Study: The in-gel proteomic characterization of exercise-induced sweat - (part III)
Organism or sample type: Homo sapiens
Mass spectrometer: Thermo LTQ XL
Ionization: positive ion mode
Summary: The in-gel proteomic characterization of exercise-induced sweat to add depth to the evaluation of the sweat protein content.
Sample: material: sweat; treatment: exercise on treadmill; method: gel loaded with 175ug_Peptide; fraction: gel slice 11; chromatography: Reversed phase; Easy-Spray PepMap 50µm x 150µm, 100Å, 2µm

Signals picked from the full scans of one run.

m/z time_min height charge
733.720 40.35 6.5e3 -
422.980 40.35 4.1e3 -
585.299 40.35 3.7e3 -
931.504 40.46 5.4e3 -
1159.615 40.61 6.3e3 -
971.523 40.61 6.3e3 -
979.507 40.61 5.2e3 -
430.194 40.61 5.0e3 -
444.209 40.61 3.6e3 -
426.198 40.78 6.7e3 -
400.985 40.78 4.1e3 -
1193.577 41.09 4.6e3 -
879.442 41.25 6.7e3 -
397.208 41.41 5.5e3 -
1201.144 41.41 5.5e3 -
1181.549 41.41 3.1e3 -
361.026 41.72 3.5e3 -
829.990 41.88 5.3e3 -
944.526 41.88 5.1e3 -
393.985 41.88 4.8e3 -
1059.082 42.04 3.1e3 -
369.177 42.19 6.5e3 -
1300.761 42.19 6.2e3 -
400.985 42.19 5.6e3 -
1002.468 42.34 6.8e3 -
1399.704 42.34 4.2e3 -
351.020 42.49 2.8e3 -
515.283 42.80 6.3e3 -
795.389 42.80 6.0e3 -
393.298 42.80 5.4e3 -
1017.042 42.80 4.5e3 -
413.267 42.80 3.0e3 -
1087.579 42.96 6.2e3 -
797.362 42.96 5.6e3 -
397.208 42.96 4.2e3 -
1285.520 43.27 4.0e3 -
888.470 43.74 3.4e3 -
1548.730 46.40 6.3e3 -
576.241 46.56 6.4e3 -
1269.409 47.21 7.0e3 -
